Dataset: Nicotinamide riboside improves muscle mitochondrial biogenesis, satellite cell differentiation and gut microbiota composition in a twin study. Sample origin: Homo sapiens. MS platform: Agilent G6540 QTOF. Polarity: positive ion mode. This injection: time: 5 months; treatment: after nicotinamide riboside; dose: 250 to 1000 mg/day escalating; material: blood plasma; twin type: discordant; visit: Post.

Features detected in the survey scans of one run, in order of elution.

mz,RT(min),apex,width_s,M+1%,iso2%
90.935,7.39,3.8e2,9,-,-
244.189,7.40,8.4e2,9,-,-
143.117,7.40,6.6e2,10,-,-
368.998,7.40,4.2e2,15,-,-
658.511,7.41,6.1e2,7,-,-
424.363,7.42,9.9e2,50,42,-
294.205,7.43,4.0e2,5,-,-
182.985,7.44,1.8e3,13,-,-
244.191,7.45,9.8e2,25,-,-
172.956,7.45,6.0e2,14,-,-
336.322,7.45,5.9e2,8,-,-
413.267,7.45,5.9e2,15,-,-
527.157,7.45,5.3e2,2,-,-
276.120,7.46,1.5e3,3,-,-
395.355,7.46,5.6e2,35,-,-
137.071,7.46,4.1e2,5,-,-
527.433,7.47,4.3e2,10,-,-
64.016,7.48,1.0e3,32,-,-
227.175,7.48,9.2e2,14,-,-
380.341,7.48,6.1e2,6,-,-
195.185,7.48,4.5e2,5,-,-
226.159,7.50,6.8e2,15,-,-
147.074,7.50,4.2e2,7,-,-
325.198,7.50,4.1e2,6,-,-
316.324,7.51,4.5e2,5,-,-
322.285,7.52,4.8e2,9,-,-
394.164,7.53,6.3e2,6,-,-
199.131,7.53,6.1e2,7,-,-
279.159,7.53,5.4e2,12,-,-
181.988,7.53,4.5e2,9,-,-
355.011,7.55,1.8e3,3,-,-
229.197,7.55,6.7e2,4,-,-
357.009,7.56,1.1e3,3,-,-
226.183,7.56,6.3e2,13,-,-
359.008,7.56,6.1e2,2,-,-
437.343,7.56,5.8e2,8,-,-
157.170,7.56,3.8e2,7,-,-
288.288,7.59,9.2e2,8,-,-
197.990,7.59,6.5e2,5,-,-
308.294,7.59,6.0e2,29,-,-
182.962,7.59,4.5e2,5,-,-
239.016,7.60,1.3e3,4,-,-
223.990,7.60,9.5e2,4,-,-
265.015,7.60,7.1e2,4,-,-
241.013,7.60,4.6e2,4,-,-
311.972,7.60,4.5e2,4,-,-
350.014,7.61,1.3e3,4,-,-
243.287,7.61,5.5e2,9,-,-
145.075,7.62,4.4e2,38,-,-
229.199,7.63,5.3e2,24,-,-
658.507,7.63,4.4e2,6,-,-
90.935,7.64,7.1e2,2,-,-
212.144,7.64,6.1e2,14,-,-
103.050,7.66,4.8e2,9,-,-
123.055,7.66,4.4e2,23,-,-
227.171,7.67,6.3e2,5,-,-
316.320,7.67,5.0e2,23,-,-
458.018,7.68,6.7e2,3,-,-
325.202,7.68,5.0e2,18,-,-
370.999,7.69,1.4e3,4,-,-
697.024,7.69,8.6e2,3,-,-
719.006,7.69,5.2e2,2,-,-
340.352,7.69,4.5e2,13,-,-
675.676,7.69,4.1e2,7,-,-
239.147,7.70,4.8e2,3,-,-
242.220,7.70,4.5e2,15,-,-
513.417,7.70,4.2e2,9,-,-
119.089,7.71,1.1e3,15,-,-
538.539,7.71,5.2e2,26,-,-
166.121,7.71,3.9e2,9,-,-
540.446,7.74,7.8e2,9,-,-
924.015,7.74,7.4e2,49,-,-
237.233,7.74,6.5e2,12,-,-
428.338,7.74,4.9e2,33,-,-
157.170,7.74,4.7e2,2,-,-
378.320,7.74,4.6e2,11,-,-
171.150,7.74,4.3e2,4,-,-
165.111,7.74,3.9e2,6,-,-
439.382,7.75,5.9e2,16,-,-
428.387,7.75,5.7e2,6,-,-
308.291,7.75,4.6e2,5,-,-
679.511,7.75,4.2e2,6,-,-
453.396,7.77,3.9e2,4,-,-
276.195,7.78,1.1e3,10,-,-
225.131,7.78,8.7e2,15,-,-
167.013,7.79,1.1e3,7,-,-
437.344,7.79,5.0e2,17,-,-
172.955,7.80,6.2e2,7,-,-
565.566,7.80,5.3e2,24,-,-
145.078,7.80,5.0e2,8,-,-
123.085,7.81,8.8e2,8,-,-
366.372,7.81,4.6e2,13,-,-
675.671,7.81,3.8e2,6,-,-
384.403,7.82,8.8e2,5,-,-
141.958,7.83,7.4e2,16,-,-
212.144,7.83,6.7e2,14,-,-
347.017,7.83,6.6e2,18,-,-
300.201,7.83,4.4e2,6,-,-
311.313,7.83,4.2e2,7,-,-
125.986,7.84,6.3e2,15,-,-
195.185,7.84,4.8e2,10,-,-
182.985,7.85,1.2e3,14,-,-
584.470,7.85,5.0e2,11,-,-
377.325,7.85,4.9e2,17,-,-
413.266,7.85,4.8e2,15,-,-
111.055,7.85,4.7e2,21,-,-
139.049,7.85,4.2e2,17,-,-
497.421,7.85,3.8e2,10,-,-
114.091,7.86,5.4e2,4,-,-
272.234,7.86,4.5e2,8,-,-
199.127,7.87,6.1e2,2,-,-
105.953,7.88,1.1e3,3,-,-
289.293,7.88,4.9e2,4,-,-
165.111,7.89,4.0e2,12,-,-
196.146,7.89,3.8e2,4,-,-
527.431,7.90,4.3e2,10,-,-
237.231,7.90,4.3e2,6,-,-
181.134,7.90,4.1e2,13,-,-
145.985,7.91,4.7e2,13,-,-
168.123,7.92,5.8e2,7,-,-
242.222,7.92,4.7e2,11,-,-
708.513,7.93,5.9e2,5,-,-
90.935,7.93,5.8e2,6,-,-
382.882,7.94,1.2e3,3,-,-
276.196,7.94,1.0e3,10,-,-
160.061,7.94,1.0e3,3,-,-
470.879,7.94,6.4e2,2,-,-
235.092,7.94,5.4e2,4,-,-
116.071,7.94,4.1e2,10,-,-
366.909,7.95,1.6e3,2,-,-
382.379,7.95,1.1e3,4,-,-
263.087,7.95,9.6e2,4,-,-
350.932,7.95,8.6e2,2,-,-
675.677,7.95,8.5e2,3,-,-
387.835,7.95,7.7e2,4,-,-
371.867,7.95,4.9e2,4,-,-
393.289,7.95,4.5e2,11,-,-
486.858,7.96,7.7e2,3,-,-
146.079,7.96,6.6e2,7,-,-
262.888,7.96,4.7e2,5,-,-
358.367,7.96,4.4e2,60,-,-
218.974,7.97,5.6e2,9,-,-
565.564,7.97,4.4e2,9,-,-
142.938,7.98,8.5e2,9,-,-
308.293,7.98,5.4e2,15,-,-
147.076,7.98,4.3e2,11,-,-
123.085,7.99,7.8e2,11,-,-
199.130,7.99,7.2e2,15,-,-
229.201,7.99,6.7e2,6,-,-
316.322,7.99,3.9e2,16,-,-
234.947,8.00,8.0e2,7,-,-
226.178,8.00,6.0e2,7,-,-
364.340,8.01,6.5e2,12,-,-
428.335,8.01,4.9e2,9,-,-
166.123,8.01,4.1e2,15,-,-
244.192,8.02,7.7e2,13,-,-
419.315,8.02,4.4e2,9,-,-
437.343,8.04,7.7e2,6,-,-
439.381,8.04,5.2e2,14,-,-
151.035,8.04,5.2e2,8,-,-
346.010,8.05,6.3e2,4,-,-
584.472,8.05,5.0e2,8,-,-
279.160,8.05,4.0e2,23,-,-
193.142,8.06,7.1e2,26,-,-
350.330,8.06,5.4e2,4,-,-
239.082,8.06,4.0e2,6,-,-
664.456,8.07,7.6e2,26,-,-
208.168,8.07,4.4e2,9,-,-
312.328,8.07,4.4e2,7,-,-
226.182,8.08,5.3e2,4,-,-
391.339,8.08,4.2e2,4,-,-
112.040,8.10,4.5e2,14,-,-
195.185,8.10,4.3e2,5,-,-
311.314,8.10,4.0e2,9,-,-
218.977,8.11,9.8e2,9,-,-
137.071,8.11,4.2e2,7,-,-
512.414,8.12,7.7e2,12,37,-
152.947,8.12,7.1e2,18,-,-
168.124,8.12,5.2e2,17,-,-
516.821,8.13,6.6e2,9,-,-
296.972,8.13,3.8e2,9,-,-
474.833,8.14,1.9e3,4,-,-
84.959,8.14,1.5e3,12,-,-
578.791,8.14,1.1e3,4,-,-
604.793,8.14,7.0e2,2,-,-
364.340,8.14,6.5e2,5,-,-
422.835,8.14,5.5e2,3,-,-
377.326,8.14,4.4e2,22,-,-
259.936,8.14,4.1e2,7,-,-
448.834,8.15,2.2e3,5,-,-
385.902,8.15,2.0e3,4,-,-
359.903,8.15,1.6e3,6,-,-
282.905,8.15,1.1e3,12,-,-
245.915,8.15,6.1e2,7,-,-
142.097,8.15,5.4e2,34,-,-
584.476,8.15,3.9e2,9,-,-
284.295,8.16,8.2e2,24,-,-
646.776,8.16,4.9e2,5,-,-
542.817,8.16,4.7e2,5,-,-
188.918,8.16,4.0e2,13,-,-
386.863,8.17,8.4e2,10,-,-
413.266,8.17,6.5e2,8,-,-
552.794,8.17,6.3e2,7,-,-
412.862,8.17,4.7e2,2,-,-
143.119,8.17,4.3e2,7,-,-
64.016,8.18,1.5e3,11,-,-
168.016,8.18,7.0e2,8,-,-
556.439,8.18,5.6e2,4,-,-
427.890,8.18,5.4e2,11,-,-
157.133,8.18,5.4e2,12,-,-
438.806,8.18,4.2e2,6,-,-
584.801,8.18,4.1e2,3,-,-
145.076,8.19,6.6e2,16,-,-
145.986,8.19,6.0e2,18,-,-
316.321,8.19,4.9e2,6,-,-
181.134,8.19,4.4e2,13,-,-
323.932,8.20,1.0e3,13,-,-
193.973,8.20,8.2e2,14,-,-
600.463,8.20,5.3e2,10,-,-
299.934,8.20,3.9e2,3,-,-
308.296,8.21,7.2e2,6,-,-
226.158,8.21,6.5e2,12,-,-
211.086,8.22,4.8e2,6,-,-
307.911,8.24,4.4e2,6,-,-
435.321,8.25,1.0e3,14,-,-
308.292,8.25,6.7e2,5,-,-
271.915,8.25,4.3e2,10,-,-
229.202,8.25,4.2e2,6,-,-
614.482,8.26,6.2e2,36,-,-
157.169,8.26,4.7e2,7,-,-
90.935,8.27,4.5e2,10,-,-
235.000,8.29,1.4e3,34,-,-
218.981,8.29,5.6e2,12,-,-
439.381,8.29,4.7e2,4,-,-
428.336,8.30,5.6e2,41,-,-
137.072,8.30,5.1e2,7,-,-
177.956,8.31,5.9e2,6,-,-
527.434,8.31,5.0e2,19,-,-
584.470,8.31,4.2e2,8,-,-
307.916,8.32,5.1e2,6,-,-
123.084,8.33,9.2e2,24,-,-
152.118,8.33,8.5e2,6,-,-
322.287,8.33,5.5e2,14,-,-
384.403,8.33,5.2e2,20,-,-
195.186,8.33,3.8e2,12,-,-
261.963,8.35,4.2e2,7,-,-
284.297,8.36,7.5e2,7,-,-
151.035,8.36,4.9e2,11,-,-
409.369,8.36,4.2e2,7,-,-
272.233,8.37,5.4e2,4,-,-
336.322,8.38,6.2e2,9,-,-
679.509,8.38,4.5e2,9,-,-
203.064,8.38,4.2e2,15,-,-
462.930,8.39,4.9e2,3,-,-
227.153,8.39,3.9e2,15,-,-
378.981,8.40,1.5e3,3,-,-
503.959,8.40,1.1e3,2,-,-
395.358,8.40,3.8e2,5,-,-
157.170,8.41,6.4e2,4,-,-
271.917,8.43,4.9e2,40,-,-
112.039,8.43,4.7e2,7,-,-
311.314,8.43,3.9e2,5,-,-
222.112,8.44,1.1e3,43,-,-
239.082,8.44,5.2e2,12,-,-
369.383,8.44,4.7e2,15,-,-
227.171,8.45,5.4e2,4,-,-
584.475,8.46,4.1e2,6,-,-
123.055,8.47,5.0e2,7,-,-
225.131,8.48,5.8e2,17,-,-
527.434,8.48,5.0e2,4,-,-
279.160,8.49,5.5e2,11,-,-
244.189,8.50,8.5e2,7,-,-
218.980,8.50,8.5e2,10,-,-
226.182,8.50,4.6e2,5,-,-
218.983,8.52,7.8e2,26,-,-
145.984,8.52,4.8e2,12,-,-
261.960,8.53,3.8e2,5,-,-
308.294,8.54,7.5e2,4,-,-
378.323,8.54,4.5e2,10,-,-
540.442,8.55,4.7e2,6,-,-
408.368,8.56,6.9e2,14,-,-
151.036,8.56,4.9e2,6,-,-
483.407,8.57,4.8e2,19,-,-
244.191,8.58,8.7e2,23,-,-
143.117,8.58,7.5e2,7,-,-
664.458,8.58,7.3e2,36,-,-
157.170,8.58,4.1e2,8,-,-
708.509,8.59,5.8e2,51,-,-
168.123,8.59,4.5e2,4,-,-
272.233,8.59,4.5e2,8,-,-
316.320,8.59,4.4e2,14,-,-
675.675,8.59,4.4e2,43,-,-
707.486,8.59,3.8e2,12,-,-
133.075,8.60,3.9e2,4,-,-
600.468,8.61,4.1e2,31,-,-
226.159,8.62,6.2e2,23,-,-
211.002,8.63,5.1e2,35,-,-
565.565,8.63,4.4e2,29,-,-
527.432,8.65,3.8e2,5,-,-
227.175,8.66,6.8e2,14,-,-
123.087,8.67,5.8e2,7,-,-
393.292,8.68,4.3e2,4,-,-
203.065,8.68,3.9e2,6,-,-
540.447,8.69,5.8e2,54,-,-
340.351,8.69,4.8e2,18,-,-
124.039,8.72,5.3e2,16,-,-
395.355,8.72,4.7e2,9,-,-
439.382,8.73,5.1e2,34,-,-
316.320,8.74,4.8e2,10,-,-
408.364,8.75,5.3e2,4,-,-
114.065,8.75,4.8e2,16,-,-
393.288,8.75,4.7e2,3,-,-
225.131,8.76,6.4e2,51,-,-
168.123,8.78,7.7e2,7,-,-
279.159,8.79,5.4e2,6,-,-
152.946,8.80,6.0e2,9,-,-
227.176,8.80,4.8e2,4,-,-
157.170,8.81,5.0e2,12,-,-
284.295,8.82,6.8e2,10,-,-
322.285,8.84,4.3e2,21,-,-
123.087,8.85,5.3e2,4,-,-
145.985,8.85,4.8e2,6,-,-
212.144,8.85,4.6e2,6,-,-
166.122,8.86,4.0e2,4,-,-
350.326,8.87,8.5e2,16,-,-
237.233,8.87,6.5e2,10,-,-
229.198,8.88,4.5e2,21,-,-
243.288,8.89,4.7e2,6,-,-
226.180,8.89,4.5e2,6,-,-
346.007,8.89,4.0e2,6,-,-
380.337,8.90,7.2e2,11,-,-
208.134,8.91,8.5e2,4,-,-
112.039,8.91,5.3e2,13,-,-
239.081,8.92,5.1e2,21,-,-
251.184,8.92,4.2e2,13,-,-
679.506,8.92,4.1e2,7,-,-
177.958,8.93,6.4e2,20,-,-
123.055,8.95,5.9e2,13,-,-
129.102,8.95,5.8e2,29,-,-
273.254,8.95,4.1e2,12,-,-
143.117,8.96,5.0e2,35,-,-
156.115,8.96,4.7e2,2,-,-
145.985,8.96,4.4e2,13,-,-
282.905,8.96,4.0e2,6,-,-
395.352,8.96,3.8e2,4,-,-
123.083,8.97,7.8e2,7,-,-
570.459,8.97,7.6e2,16,-,-
496.422,8.97,7.2e2,13,-,-
104.070,8.98,8.6e2,4,-,-
199.130,8.98,8.2e2,10,-,-
111.055,8.98,4.2e2,11,-,-
151.035,8.98,3.9e2,16,-,-
203.064,9.00,5.4e2,21,-,-
227.172,9.01,5.3e2,9,-,-
124.039,9.01,4.5e2,16,-,-
279.160,9.02,6.4e2,12,-,-
181.169,9.02,4.0e2,17,-,-
166.123,9.02,4.0e2,10,-,-
157.170,9.05,3.8e2,15,-,-
212.142,9.06,6.3e2,6,-,-
195.185,9.07,5.6e2,26,-,-
213.102,9.07,3.9e2,13,-,-
316.321,9.08,4.2e2,14,-,-
218.984,9.09,6.1e2,18,-,-
103.050,9.09,5.3e2,21,-,-
658.509,9.09,4.3e2,12,-,-
242.225,9.09,4.0e2,7,-,-
272.235,9.10,4.4e2,3,-,-
227.178,9.12,6.5e2,6,-,-
526.426,9.12,6.0e2,6,-,-
346.010,9.12,3.9e2,2,-,-
226.160,9.13,5.9e2,5,-,-
600.468,9.13,5.0e2,9,-,-
380.337,9.15,5.5e2,16,-,-
123.085,9.16,7.9e2,17,-,-
137.070,9.17,5.2e2,18,-,-
130.159,9.18,1.9e3,7,-,-
149.023,9.18,1.1e3,10,-,-
168.124,9.18,5.2e2,7,-,-
350.324,9.20,7.4e2,17,-,-
483.408,9.20,4.0e2,20,-,-
229.199,9.21,6.7e2,12,-,-
214.253,9.21,4.7e2,10,-,-
111.055,9.21,4.6e2,5,-,-
199.130,9.22,7.8e2,16,-,-
393.289,9.22,4.4e2,31,-,-
165.111,9.23,6.6e2,14,-,-
129.102,9.24,5.6e2,16,-,-
358.368,9.24,5.0e2,14,-,-
193.974,9.24,4.4e2,14,-,-
372.346,9.26,4.3e2,14,-,-
239.148,9.28,5.2e2,17,-,-
193.142,9.29,1.1e3,6,-,-
212.142,9.29,5.3e2,4,-,-
395.354,9.29,4.3e2,6,-,-
300.210,9.30,4.3e2,3,-,-
316.321,9.30,4.3e2,12,-,-
600.467,9.30,4.2e2,18,-,-
251.184,9.31,3.9e2,8,-,-
340.351,9.32,5.6e2,3,-,-
